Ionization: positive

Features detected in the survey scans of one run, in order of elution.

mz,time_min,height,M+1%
529.194,11.12,1.5e1,-
558.130,11.13,4.9e1,-
559.139,11.13,4.2e1,-
111.525,11.13,2.4e1,-
561.148,11.14,3.0e1,-
335.238,11.14,2.5e1,-
141.002,11.15,1.4e1,-
130.972,11.15,2.6e1,-
158.007,11.15,2.2e1,-
300.976,11.15,1.5e1,-
111.527,11.16,2.4e1,-
113.969,11.19,4.6e1,-
186.961,11.19,2.7e1,-
223.990,11.19,1.3e1,-
139.994,11.20,3.7e1,-
480.276,11.20,7.8e1,-
500.238,11.20,2.8e1,-
128.957,11.20,2.6e1,-
392.166,11.20,1.6e1,-
113.019,11.20,1.5e1,-
494.291,11.22,3.2e1,-
535.180,11.24,2.0e1,-
619.211,11.25,2.7e1,-
1039.600,11.25,1.8e1,-
335.155,11.25,1.8e1,-
289.127,11.25,1.3e1,-
412.192,11.26,4.6e1,-
240.095,11.26,3.3e1,-
288.619,11.26,3.1e1,-
546.765,11.26,2.0e1,-
337.155,11.26,1.7e1,-
523.303,11.26,3.5e1,-
278.614,11.26,1.4e1,-
632.158,11.27,7.4e1,-
596.275,11.27,6.0e1,-
604.210,11.27,1.5e1,-
184.072,11.27,1.4e1,-
637.157,11.29,4.0e1,-
562.250,11.29,3.4e1,-
636.162,11.30,4.2e1,-
619.220,11.30,2.9e1,-
143.965,11.30,2.3e1,-
182.967,11.31,2.3e1,-
186.962,11.31,4.0e1,-
581.250,11.31,3.1e1,-
184.985,11.32,2.6e1,-
169.981,11.32,1.2e1,-
141.963,11.33,3.6e1,-
112.523,11.33,1.5e1,-
568.199,11.34,4.3e1,-
511.232,11.34,2.8e1,-
515.288,11.34,2.4e1,-
1052.541,11.34,1.7e1,-
570.200,11.34,1.6e1,-
543.763,11.35,1.6e1,-
286.109,11.35,1.5e1,-
696.368,11.36,4.1e1,-
533.317,11.36,3.7e1,-
355.267,11.37,5.3e1,-
263.230,11.37,3.2e1,-
165.988,11.37,1.2e1,-
263.237,11.37,3.0e1,-
482.299,11.38,7.8e1,-
158.002,11.38,2.2e1,-
337.262,11.39,6.8e1,-
158.963,11.39,5.7e1,-
546.337,11.41,5.9e1,-
1026.456,11.41,3.4e1,-
702.343,11.42,3.5e1,-
241.190,11.42,4.7e1,-
443.163,11.42,2.4e1,-
113.020,11.42,1.6e1,-
559.146,11.43,7.9e1,47
229.047,11.43,6.0e1,-
523.252,11.43,5.4e1,-
468.106,11.43,1.7e1,-
186.965,11.44,2.7e1,-
1064.353,11.44,2.3e1,-
315.225,11.44,2.1e1,-
507.242,11.45,7.9e1,-
1031.419,11.45,4.4e1,-
991.421,11.45,3.3e1,-
1039.383,11.45,2.4e1,-
300.968,11.45,2.3e1,-
247.051,11.45,2.2e1,-
535.195,11.45,2.2e1,-
158.006,11.45,1.8e1,-
1065.351,11.46,6.0e1,-
128.956,11.46,2.6e1,-
577.174,11.46,2.5e1,-
1004.451,11.46,2.4e1,-
352.140,11.46,1.9e1,-
1460.688,11.46,1.8e1,-
266.603,11.46,1.6e1,-
563.149,11.47,4.2e1,-
1036.378,11.47,3.9e1,-
410.175,11.47,3.1e1,-
1005.439,11.47,3.0e1,-
260.203,11.47,2.9e1,-
413.189,11.47,2.9e1,-
600.150,11.47,2.7e1,-
130.971,11.47,1.5e1,-
481.269,11.48,7.4e1,-
500.247,11.48,6.9e1,-
471.123,11.48,5.6e1,-
370.149,11.48,2.5e1,-
521.005,11.49,2.8e1,-
516.720,11.49,1.4e1,-
526.242,11.50,4.8e1,-
540.729,11.50,3.4e1,-
502.289,11.50,3.2e1,-
1080.447,11.50,3.1e1,-
541.223,11.50,1.9e1,-
1061.559,11.51,4.8e1,-
619.222,11.51,4.4e1,-
548.767,11.51,3.9e1,85
289.624,11.51,2.5e1,-
473.135,11.51,1.8e1,-
543.287,11.52,8.0e1,-
287.621,11.52,7.2e1,27
619.212,11.52,4.6e1,-
562.242,11.52,3.0e1,-
278.616,11.52,2.1e1,-
335.143,11.52,1.9e1,-
807.921,11.52,1.6e1,-
104.113,11.52,1.3e1,-
601.224,11.53,6.8e1,-
546.756,11.53,5.0e1,-
287.116,11.53,2.8e1,-
240.091,11.53,2.6e1,-
1092.482,11.53,2.1e1,-
111.987,11.53,1.3e1,-
576.207,11.53,3.5e1,-
288.127,11.53,2.9e1,-
1120.480,11.53,2.6e1,-
582.238,11.53,2.4e1,-
112.521,11.53,1.9e1,-
633.157,11.54,7.8e1,40
632.160,11.54,6.2e1,-
596.271,11.54,5.2e1,-
336.258,11.54,4.4e1,-
604.691,11.54,1.3e1,-
562.249,11.55,3.7e1,-
139.989,11.55,2.9e1,-
574.224,11.55,2.2e1,-
639.159,11.55,1.8e1,-
128.957,11.57,2.7e1,-
507.251,11.57,1.9e1,-
544.753,11.58,7.5e1,-
602.228,11.58,3.0e1,-
1078.455,11.58,1.5e1,-
511.224,11.59,8.0e1,-
545.759,11.59,6.2e1,-
545.247,11.59,5.6e1,-
1149.410,11.59,5.3e1,-
286.110,11.59,3.5e1,-
423.256,11.59,3.3e1,-
263.226,11.59,2.5e1,-
184.982,11.59,2.4e1,-
574.208,11.59,1.9e1,-
243.207,11.59,7.6e1,-
800.383,11.59,6.1e1,-
542.748,11.59,5.0e1,-
553.246,11.59,4.3e1,-
802.372,11.59,1.7e1,-
286.619,11.59,1.6e1,-
471.204,11.60,5.6e1,-
431.178,11.60,4.6e1,-
309.189,11.60,2.9e1,-
407.166,11.60,2.8e1,-
313.016,11.60,1.9e1,-
477.139,11.60,1.2e1,-
309.196,11.61,3.4e1,-
617.209,11.62,2.6e1,-
277.123,11.63,1.3e1,-
143.961,11.64,1.8e1,-
287.111,11.64,1.6e1,-
139.993,11.64,2.9e1,-
584.221,11.64,1.6e1,-
677.319,11.64,1.6e1,-
651.174,11.65,2.0e1,-
619.248,11.67,6.1e1,-
100.514,11.67,3.0e1,-
141.005,11.68,1.4e1,-
223.984,11.69,2.0e1,-
158.005,11.70,1.9e1,-
223.987,11.70,1.4e1,-
158.964,11.70,5.8e1,-
110.025,11.71,3.5e1,-
478.267,11.73,3.8e1,-
332.326,11.73,2.0e1,-
241.879,11.73,1.9e1,-
143.967,11.75,2.5e1,-
335.136,11.76,2.6e1,-
313.270,11.78,1.9e1,-
130.012,11.78,1.4e1,-
494.301,11.79,3.6e1,-
130.972,11.81,2.3e1,-
143.964,11.84,3.6e1,-
184.986,11.85,3.1e1,-
